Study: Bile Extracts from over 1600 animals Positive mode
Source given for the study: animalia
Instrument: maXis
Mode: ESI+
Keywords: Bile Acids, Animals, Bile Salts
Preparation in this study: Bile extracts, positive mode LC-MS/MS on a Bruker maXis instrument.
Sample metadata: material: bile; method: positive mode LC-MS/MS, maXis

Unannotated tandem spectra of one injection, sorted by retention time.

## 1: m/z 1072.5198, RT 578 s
mass/charge | abundance
146.9839 | 2874
164.9863 | 632
226.9546 | 1104
362.9246 | 743
625.5146 | 972
627.5416 | 701
628.5333 | 784
749.5071 | 1062
751.5305 | 3145
752.4908 | 652
752.5547 | 638
753.5319 | 743
796.5939 | 548
808.5626 | 2527
808.6045 | 3296
809.5508 | 1263
809.5993 | 1978
810.3706 | 541
810.4333 | 694
810.4854 | 1221
810.6052 | 10000
811.5112 | 819
811.5994 | 4761
812.5958 | 1096
823.6049 | 1006
868.5488 | 1075
878.5826 | 715
879.4970 | 819

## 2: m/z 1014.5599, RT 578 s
mass/charge | abundance
146.9828 | 3367
226.9604 | 652
605.5532 | 620
625.5000 | 444
627.5302 | 1469
628.5334 | 614
749.5068 | 734
751.5168 | 3127
752.5362 | 1249
753.5353 | 543
808.4545 | 442
808.5869 | 2942
809.5815 | 930
810.5968 | 10000
811.4747 | 545
811.6081 | 5415
812.6050 | 1929
813.6189 | 440
878.5795 | 475
879.5734 | 410

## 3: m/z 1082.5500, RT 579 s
mass/charge | abundance
146.9835 | 1466
226.9473 | 894
605.5297 | 511
627.5420 | 1058
628.5345 | 710
749.5087 | 807
751.4304 | 620
751.5224 | 1621
752.5294 | 792
753.5237 | 426
808.5850 | 2023
809.5805 | 1478
810.6016 | 10000
811.4482 | 472
811.6039 | 3962
812.6026 | 918
813.6068 | 468
878.5872 | 615
879.5892 | 572

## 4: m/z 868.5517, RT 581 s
mass/charge | abundance
146.9185 | 465
146.9826 | 10000
158.9663 | 760
184.0700 | 654
226.9532 | 866
336.9170 | 430
390.3623 | 424
446.8941 | 760
582.7766 | 454
605.4597 | 501
605.5485 | 1761
614.4545 | 536
625.3554 | 460
625.5120 | 713
627.5287 | 3223
628.5438 | 648
629.4918 | 501
750.4672 | 495
751.5156 | 2510
752.5121 | 1096
753.5349 | 872
796.5876 | 442
808.5842 | 1390
809.5513 | 471
809.6038 | 465
810.5909 | 5767
811.5936 | 2705
812.5886 | 589

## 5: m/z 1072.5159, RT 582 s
mass/charge | abundance
146.9806 | 1682
165.0003 | 703
216.9226 | 1055
226.9484 | 992
294.9128 | 676
326.8974 | 627
421.2389 | 1302
430.8999 | 765
627.5426 | 1295
628.5429 | 689
749.4904 | 909
750.4861 | 772
751.4534 | 1124
751.5132 | 2336
752.5311 | 1647
782.5607 | 676
796.5297 | 703
796.6053 | 731
797.5673 | 1475
808.5741 | 2585
809.5338 | 724
809.5873 | 1137
810.4562 | 909
810.5998 | 10000
811.6100 | 3577
812.5096 | 744
812.5751 | 986
870.5370 | 620

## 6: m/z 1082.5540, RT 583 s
mass/charge | abundance
146.9845 | 2482
226.9488 | 690
605.5556 | 527
627.5373 | 764
628.5153 | 414
628.5437 | 417
749.4681 | 505
749.5176 | 558
751.5212 | 2437
752.5393 | 759
808.5825 | 2076
809.5251 | 470
809.5970 | 1414
810.4117 | 608
810.6018 | 10000
811.6058 | 5410
812.6030 | 1346
878.5873 | 826

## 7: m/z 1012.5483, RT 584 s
mass/charge | abundance
146.9526 | 421
146.9820 | 1920
226.9505 | 692
605.5479 | 602
625.5172 | 688
627.5328 | 1917
628.5082 | 413
628.5457 | 484
749.5085 | 692
751.5266 | 2795
752.5209 | 757
808.5806 | 2578
809.5970 | 1024
810.6008 | 10000
811.5991 | 3311
812.6172 | 1069
878.5941 | 906

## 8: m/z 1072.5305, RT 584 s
mass/charge | abundance
146.9814 | 2524
226.9532 | 1544
430.9249 | 629
472.9019 | 484
582.8768 | 548
605.5353 | 752
626.5334 | 594
627.4876 | 764
627.5349 | 1626
628.5264 | 676
750.4729 | 484
750.5236 | 501
751.5244 | 1353
752.4797 | 828
752.5371 | 1049
796.5798 | 769
797.6440 | 525
808.5902 | 2214
809.5892 | 909
810.4836 | 833
810.6045 | 10000
811.5087 | 921
811.6006 | 4138
812.5944 | 1527
822.5514 | 484
852.5709 | 577
878.5828 | 781
936.5389 | 571

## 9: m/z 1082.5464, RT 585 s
mass/charge | abundance
146.9825 | 2048
627.5196 | 1562
628.5292 | 439
749.5090 | 559
751.5223 | 1984
752.4669 | 418
752.5161 | 1056
808.5798 | 2515
809.5921 | 1268
810.5972 | 10000
811.6031 | 6353
812.5964 | 1151
822.6011 | 410
878.5947 | 673

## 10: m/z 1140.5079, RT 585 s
mass/charge | abundance
146.9803 | 1597
216.9221 | 831
226.9473 | 603
270.9657 | 544
430.9179 | 589
498.9021 | 765
627.5230 | 729
628.5249 | 552
749.5187 | 1001
750.5378 | 603
751.4494 | 1023
751.5016 | 1479
752.5162 | 949
752.5546 | 706
796.5803 | 1251
808.5678 | 2369
809.4146 | 670
809.5707 | 920
810.5947 | 10000
811.4412 | 603
811.5480 | 2097
811.5971 | 3767
812.5991 | 1001
868.5237 | 1199
869.5751 | 898
870.5907 | 670
878.6667 | 589
879.5518 | 633

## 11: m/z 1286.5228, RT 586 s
mass/charge | abundance
146.9833 | 940
226.8687 | 591
226.9539 | 1259
362.9238 | 819
702.8754 | 629
749.4909 | 1046
751.4531 | 713
751.5303 | 1403
752.5112 | 720
782.5829 | 986
784.5948 | 796
808.5028 | 758
808.5847 | 3267
809.5887 | 1486
810.4740 | 1273
810.5926 | 10000
811.4903 | 842
811.6044 | 4800
812.6030 | 2578
813.5873 | 554
822.5417 | 606
822.5994 | 606
868.5511 | 698
876.5688 | 667
878.5889 | 2479
879.5820 | 1523
946.5423 | 584
1082.5632 | 1016

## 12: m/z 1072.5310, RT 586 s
mass/charge | abundance
146.9824 | 2808
216.9250 | 478
226.9215 | 655
226.9574 | 889
326.8305 | 433
362.9162 | 433
608.5804 | 518
626.5057 | 569
627.4726 | 615
627.5233 | 547
751.5302 | 2101
752.5267 | 1202
782.5600 | 461
796.5688 | 456
797.5989 | 444
808.5780 | 2312
809.5509 | 575
809.6008 | 951
810.4052 | 1179
810.4681 | 529
810.5997 | 10000
811.5458 | 1316
811.5965 | 3906
812.6017 | 1156
852.5800 | 587
868.5344 | 575
868.5746 | 677
878.5621 | 667
